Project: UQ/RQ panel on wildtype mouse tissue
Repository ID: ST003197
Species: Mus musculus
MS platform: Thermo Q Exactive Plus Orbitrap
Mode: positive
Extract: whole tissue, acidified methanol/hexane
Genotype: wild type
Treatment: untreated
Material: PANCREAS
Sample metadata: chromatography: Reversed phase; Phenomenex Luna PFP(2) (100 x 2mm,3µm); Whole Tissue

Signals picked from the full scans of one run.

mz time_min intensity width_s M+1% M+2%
831.561 2.18 2.6e4 19 - -
864.535 2.18 1.8e4 2 - -
765.538 2.19 2.1e4 6 - -
803.533 2.19 2.3e4 6 - -
864.541 2.19 2.0e4 3 - -
877.559 2.19 1.9e4 32 86 -
773.595 2.20 2.6e4 5 - -
775.538 2.20 3.3e4 14 - -
820.565 2.20 2.1e4 1 - -
815.679 2.21 1.9e4 4 - -
832.558 2.21 1.8e4 1 - -
848.534 2.21 1.7e4 1 - -
820.577 2.22 2.5e4 1 - -
875.518 2.22 2.0e4 14 - -
765.547 2.22 1.6e4 2 - -
829.527 2.23 2.0e4 23 - -
815.554 2.24 1.9e4 1 - -
931.532 2.24 1.5e4 8 - -
764.527 2.24 3.1e4 3 - -
832.581 2.24 1.8e4 3 - -
911.548 2.25 3.8e4 5 - -
890.590 2.25 2.2e4 2 - -
765.536 2.26 1.8e4 3 - -
798.543 2.26 2.9e4 1 - -
925.517 2.27 3.2e4 1 - -
705.556 2.27 1.9e4 13 - -
862.543 2.27 1.9e4 2 - -
764.505 2.27 2.7e4 2 - -
820.579 2.27 2.3e4 3 - -
926.518 2.28 2.5e4 54 - -
864.547 2.28 2.2e4 7 - -
850.504 2.28 1.7e4 1 - -
764.601 2.29 2.8e4 1 - -
886.552 2.29 2.7e4 33 - -
832.581 2.29 2.3e4 2 - -
907.594 2.29 1.8e4 2 - -
764.528 2.30 2.8e4 5 - -
815.676 2.30 1.6e4 2 - -
765.547 2.30 1.6e4 2 - -
925.510 2.30 3.6e4 91 - -
803.526 2.30 2.4e4 2 - -
848.534 2.30 2.1e4 9 - -
852.513 2.30 1.9e4 2 - -
884.515 2.31 2.2e4 1 - -
912.560 2.31 1.6e4 21 - -
862.533 2.31 2.0e4 7 - -
744.833 2.31 1.8e4 4 - -
942.510 2.31 1.5e4 2 - -
764.610 2.32 2.9e4 5 - -
773.597 2.32 2.5e4 7 - -
903.572 2.32 1.9e4 15 - -
748.516 2.32 3.9e4 2 - -
868.521 2.32 2.0e4 13 - -
890.594 2.34 2.1e4 1 - -
815.548 2.34 1.8e4 2 - -
852.519 2.34 1.6e4 2 - -
714.537 2.34 1.6e4 3 - -
748.518 2.35 3.8e4 1 - -
708.508 2.35 2.2e4 48 - -
759.461 2.35 2.3e4 2 - -
850.501 2.35 1.6e4 3 - -
812.661 2.36 2.5e4 1 - -
820.578 2.36 2.4e4 3 - -
815.680 2.36 2.0e4 18 - -
828.510 2.36 3.5e4 2 - -
890.582 2.36 2.1e4 8 - -
803.529 2.36 2.2e4 2 - -
884.515 2.36 2.2e4 2 - -
764.601 2.37 3.1e4 7 - -
832.578 2.37 2.1e4 4 - -
765.537 2.37 1.6e4 2 - -
828.525 2.38 2.8e4 2 - -
744.832 2.38 1.7e4 20 - -
721.555 2.39 1.8e4 2 - -
907.611 2.39 2.7e4 2 - -
721.564 2.39 2.2e4 4 - -
900.550 2.39 1.6e4 9 - -
912.559 2.40 1.8e4 7 - -
831.557 2.40 1.5e4 2 - -
874.527 2.40 2.7e4 10 - -
852.518 2.41 1.7e4 7 - -
832.592 2.41 2.1e4 3 - -
890.578 2.41 1.9e4 1 - -
829.527 2.42 1.9e4 9 - -
868.526 2.42 2.2e4 8 - -
828.520 2.43 3.3e4 4 - -
843.523 2.43 2.1e4 31 - -
803.538 2.43 2.5e4 1 - -
764.608 2.44 2.8e4 4 - -
833.249 2.44 1.5e4 3 - -
876.558 2.44 3.6e4 7 - -
748.515 2.45 3.9e4 1 - -
912.567 2.45 1.6e4 3 - -
916.534 2.46 1.6e4 4 - -
911.550 2.46 3.2e4 48 - -
722.514 2.46 1.9e4 8 - -
864.551 2.46 2.1e4 10 - -
931.530 2.47 1.7e4 8 - -
748.537 2.47 3.9e4 4 - -
803.540 2.47 2.0e4 1 - -
848.533 2.48 1.6e4 4 - -
773.595 2.48 2.7e4 9 - -
832.588 2.48 2.4e4 3 - -
803.527 2.49 2.5e4 3 - -
861.523 2.49 2.0e4 1 - -
844.620 2.49 1.8e4 7 - -
744.334 2.49 1.6e4 3 - -
798.537 2.49 2.8e4 2 - -
815.549 2.49 1.9e4 8 - -
765.534 2.49 1.7e4 8 - -
820.573 2.49 2.5e4 5 - -
890.584 2.50 2.1e4 9 - -
765.521 2.50 1.7e4 1 - -
721.560 2.51 2.4e4 7 - -
880.604 2.51 2.9e4 14 - -
798.546 2.52 2.4e4 3 - -
798.531 2.54 2.6e4 1 - -
907.591 2.55 1.7e4 3 - -
874.509 2.55 2.2e4 2 - -
815.549 2.56 2.1e4 7 - -
828.527 2.56 3.1e4 3 59 -
864.540 2.56 2.2e4 6 - -
722.512 2.56 1.6e4 6 - -
852.506 2.57 1.9e4 7 - -
844.621 2.57 1.8e4 1 - -
765.532 2.57 1.8e4 5 - -
748.536 2.59 4.0e4 15 - -
884.517 2.59 2.4e4 2 - -
900.548 2.59 1.6e4 45 - -
931.527 2.60 1.6e4 11 - -
798.537 2.60 2.8e4 6 - -
848.541 2.60 1.8e4 4 - -
874.507 2.60 2.3e4 1 - -
878.570 2.60 1.9e4 12 - -
775.538 2.60 3.9e4 109 - -
864.551 2.61 1.9e4 2 78 -
862.532 2.61 1.8e4 4 - -
758.800 2.61 1.5e4 1 - -
803.530 2.62 3.3e4 10 - -
832.593 2.62 3.3e4 9 - -
829.531 2.62 2.1e4 26 - -
826.562 2.62 1.7e4 4 - -
665.463 2.62 1.6e4 9 - -
764.598 2.62 2.8e4 1 - -
815.702 2.62 2.2e4 1 - -
890.591 2.62 2.0e4 2 - -
875.519 2.62 1.7e4 7 - -
843.671 2.63 2.0e4 71 - -
916.531 2.63 1.8e4 11 - -
856.575 2.63 1.5e4 3 - -
820.573 2.63 2.6e4 6 - -
820.567 2.64 2.7e4 3 - -
831.562 2.64 2.3e4 11 - -
765.526 2.64 1.9e4 1 - -
884.528 2.64 2.7e4 2 - -
848.533 2.65 1.9e4 3 - -
856.568 2.66 1.6e4 2 - -
815.679 2.66 2.0e4 2 - -
820.578 2.66 2.2e4 3 - -
890.584 2.66 2.3e4 5 - -
907.592 2.66 1.8e4 5 - -
844.615 2.66 1.6e4 3 - -
765.528 2.67 1.9e4 1 - -
798.532 2.67 2.9e4 6 - -
864.545 2.67 1.6e4 3 - -
815.551 2.68 1.7e4 1 - -
880.607 2.68 2.3e4 6 - -
903.572 2.68 1.8e4 9 - -
820.565 2.70 2.4e4 2 - -
862.540 2.70 1.6e4 1 - -
708.508 2.70 2.3e4 14 - -
864.551 2.71 2.1e4 3 - -
884.526 2.71 2.6e4 7 - -
832.599 2.71 2.2e4 2 - -
814.659 2.71 2.2e4 1 - -
864.537 2.72 1.6e4 2 - -
842.664 2.72 2.6e4 40 - -
878.571 2.72 2.1e4 2 - -
826.556 2.73 1.6e4 5 - -
907.587 2.73 1.7e4 5 - -
815.674 2.73 1.6e4 2 - -
828.520 2.74 2.9e4 2 - -
875.519 2.74 1.5e4 6 - -
890.577 2.75 1.6e4 3 - -
701.529 2.75 2.0e4 21 - -
820.574 2.75 2.3e4 2 - -
874.514 2.75 2.3e4 5 - -
877.561 2.75 1.8e4 3 - -
803.528 2.75 2.2e4 3 - -
706.534 2.75 2.0e4 3 - -
798.540 2.76 2.3e4 1 - -
878.568 2.76 1.5e4 1 - -
815.550 2.77 1.8e4 3 - -
708.509 2.77 2.4e4 4 - -
749.519 2.77 2.8e4 63 - -
764.527 2.78 2.7e4 24 - -
880.592 2.78 1.8e4 1 - -
852.505 2.78 1.7e4 3 - -
842.512 2.78 3.0e4 45 - -
828.510 2.78 2.6e4 1 - -
864.539 2.78 1.9e4 2 - -
819.591 2.79 3.1e4 50 - -
848.535 2.79 1.6e4 14 - -
907.589 2.79 1.8e4 4 - -
861.530 2.79 2.3e4 29 86 -
877.553 2.79 1.9e4 2 - -
815.553 2.79 1.8e4 3 - -
748.515 2.80 3.2e4 1 - -
738.540 2.80 2.1e4 35 - -
826.562 2.80 1.8e4 1 - -
878.573 2.80 1.7e4 4 - -
903.571 2.80 1.6e4 3 - -
815.680 2.81 1.7e4 9 - -
868.526 2.81 2.3e4 24 - -
820.583 2.81 2.2e4 3 - -
844.611 2.82 1.6e4 7 - -
874.524 2.82 2.1e4 4 - -
722.512 2.82 1.7e4 3 - -
926.523 2.82 1.6e4 2 - -
764.527 2.82 2.3e4 7 65 -
862.531 2.82 1.8e4 1 - -
880.608 2.83 2.5e4 10 - -
773.587 2.83 3.2e4 1 - -
803.529 2.83 2.4e4 2 - -
828.522 2.84 2.9e4 6 - -
828.529 2.84 2.7e4 4 - -
748.536 2.84 3.4e4 7 - -
856.579 2.85 1.6e4 4 - -
764.605 2.86 3.0e4 28 - -
903.595 2.86 2.0e4 1 - -
749.532 2.86 1.6e4 1 - -
803.540 2.86 2.4e4 2 - -
864.550 2.86 1.9e4 7 - -
884.527 2.87 2.6e4 7 - -
798.535 2.87 2.1e4 3 - -
803.530 2.87 2.5e4 4 - -
884.520 2.88 2.0e4 1 - -
878.588 2.88 2.2e4 1 - -
722.512 2.88 1.7e4 17 - -
832.597 2.88 3.0e4 5 - -
826.550 2.88 1.6e4 4 70 -
865.570 2.89 1.6e4 3 - -
874.528 2.90 2.1e4 1 - -
912.563 2.90 1.7e4 13 - -
815.552 2.91 1.9e4 7 - -
828.520 2.91 2.7e4 4 - -
877.562 2.92 2.0e4 9 - -
798.543 2.92 2.0e4 2 - -
890.584 2.92 2.4e4 31 - -
692.527 2.93 2.7e4 10 - -
878.570 2.93 1.9e4 19 - -
907.612 2.94 1.8e4 1 - -
748.516 2.94 3.1e4 1 - -
798.552 2.95 1.6e4 3 - -
864.534 2.95 1.8e4 2 - -
844.611 2.95 1.6e4 2 - -
884.532 2.96 2.1e4 1 - -
874.530 2.96 2.1e4 2 55 -
803.531 2.96 2.1e4 2 - -
701.530 2.96 1.6e4 17 - -
764.527 2.97 2.0e4 2 - -
864.538 2.98 1.8e4 5 - -
798.534 2.98 2.3e4 1 - -
864.552 2.98 1.7e4 4 - -
865.571 2.98 1.5e4 2 - -
868.535 2.98 1.9e4 1 - -
822.574 2.99 1.6e4 2 - -
907.590 3.00 1.5e4 4 - -
600.505 3.00 1.8e4 5 - -
880.586 3.02 1.5e4 5 - -
868.526 3.04 2.0e4 20 - -
874.507 3.04 1.9e4 4 - -
765.538 3.06 1.6e4 10 - -
820.589 3.12 1.8e4 5 - -
864.550 3.13 1.9e4 40 - -
692.526 3.16 2.2e4 31 - -
861.530 3.17 2.1e4 47 - -
803.545 3.17 1.6e4 8 - -
903.576 3.19 2.4e4 15 - -
874.531 3.20 1.9e4 4 - -
907.586 3.23 1.7e4 10 - -
600.503 3.24 2.0e4 22 - -
798.554 3.25 1.6e4 10 - -
862.540 3.26 2.3e4 39 - -
903.576 3.27 2.2e4 8 - -
701.544 3.27 1.7e4 25 - -
764.529 3.29 2.5e4 10 - -
874.521 3.29 2.1e4 13 - -
822.589 3.30 1.5e4 32 - -
820.579 3.32 2.3e4 16 - -
911.552 3.35 2.8e4 45 - -
842.513 3.36 2.4e4 26 - -
803.531 3.37 1.8e4 4 - -
600.505 3.39 1.9e4 26 - -
764.546 3.45 2.8e4 17 - -
765.539 3.46 2.0e4 3 - -
878.574 3.46 1.6e4 5 - -
903.575 3.48 2.0e4 14 - -
862.533 3.48 2.0e4 10 - -
868.529 3.51 2.1e4 10 - -
907.587 3.51 1.6e4 26 - -
828.531 3.52 2.8e4 19 - -
802.534 3.52 2.1e4 9 - -
765.553 3.53 1.6e4 5 - -
692.530 3.58 2.2e4 5 - -
820.593 3.58 2.1e4 8 - -
802.522 3.66 2.1e4 9 - -
700.537 3.67 1.9e4 7 - -
829.538 3.67 1.7e4 41 - -
765.551 3.68 1.8e4 12 - -
874.529 3.69 2.4e4 3 - -
749.533 3.75 2.1e4 6 - -
682.564 3.78 2.1e4 7 - -
861.537 3.79 1.9e4 9 - -
868.523 3.80 2.0e4 14 - -
878.586 3.80 1.9e4 6 - -
803.537 3.80 1.8e4 4 - -
722.539 3.80 1.7e4 4 - -
860.510 3.82 2.8e4 6 - -
815.555 3.82 2.1e4 54 - -
736.578 3.83 2.9e4 15 - -
865.573 3.83 1.7e4 55 - -
862.537 3.84 2.1e4 25 - -
868.531 3.84 1.6e4 6 - -
722.514 3.86 2.2e4 7 - -
878.571 3.86 2.2e4 24 - -
875.530 3.86 1.6e4 33 - -
630.551 3.88 4.3e4 139 - -
886.551 3.88 3.1e4 86 - -
815.684 3.89 3.5e4 7 - -
846.624 3.89 2.7e4 7 - -
701.563 3.89 2.3e4 6 - -
884.542 3.90 2.9e4 7 - -
655.566 3.90 2.6e4 23 46 -
882.606 3.90 1.7e4 22 - -
801.674 3.91 2.0e4 14 - -
847.614 3.91 1.9e4 17 - -
800.549 3.91 1.8e4 7 - -
854.577 3.92 2.7e4 15 - -
826.565 3.92 2.4e4 18 73 -
775.549 3.93 2.8e4 7 - -
903.589 3.93 2.6e4 22 - -
880.587 3.93 2.5e4 14 - -
890.579 3.93 2.5e4 31 - -
831.564 3.93 2.1e4 15 - -
712.488 3.93 1.9e4 11 - -
819.589 3.94 4.5e4 22 - -
820.592 3.94 4.1e4 15 - -
784.884 3.94 2.8e4 6 - -
694.488 3.94 1.6e4 7 - -
813.675 3.96 3.5e4 17 - -
900.552 3.96 2.0e4 19 - -
631.561 3.96 1.9e4 10 - -
759.277 3.96 1.8e4 10 - -
867.519 3.96 1.6e4 14 - -
701.546 3.97 2.1e4 4 - -
884.535 3.98 4.0e4 17 - -
903.570 3.98 2.6e4 6 - -
758.855 3.99 4.3e4 14 - -
700.529 3.99 4.2e4 9 - -
623.501 3.99 3.0e4 14 49 -
802.639 3.99 2.8e4 10 - -
800.655 3.99 2.7e4 10 - -
844.630 3.99 2.1e4 6 - -
758.798 4.00 3.9e4 10 - -
611.541 4.00 3.5e4 16 - -
876.536 4.00 3.1e4 6 - -
748.619 4.00 2.8e4 9 - -
788.914 4.00 1.9e4 5 - -
846.615 4.01 3.2e4 11 - -
866.675 4.01 2.9e4 12 - -
784.817 4.01 2.6e4 6 - -
814.517 4.01 2.6e4 10 - -
902.755 4.02 4.4e4 12 46 -
892.662 4.02 1.9e4 6 - -
692.528 4.03 4.3e4 26 - -
954.787 4.03 3.5e4 11 60 -
717.546 4.03 3.4e4 7 - -
858.529 4.03 2.5e4 11 - -
675.501 4.03 2.5e4 14 - -
697.484 4.03 2.0e4 12 - -
900.742 4.04 3.6e4 10 - -
721.486 4.04 3.5e4 7 - -
782.270 4.04 3.1e4 7 - -
721.501 4.05 3.1e4 7 - -
782.330 4.05 2.0e4 3 - -
654.552 4.05 1.7e4 18 - -
938.443 4.06 1.9e4 4 - -
864.644 4.06 1.7e4 5 - -
660.493 4.07 3.3e4 15 - -
908.544 4.08 2.3e4 8 - -
647.492 4.08 2.0e4 7 - -
867.661 4.08 1.9e4 10 - -
694.011 4.09 2.1e4 6 - -
864.522 4.09 1.6e4 6 - -
696.496 4.10 4.1e4 10 54 -
679.484 4.10 3.7e4 9 - -
613.518 4.10 1.5e4 11 - -
682.497 4.11 2.1e4 7 - -
621.437 4.12 4.0e4 36 - -
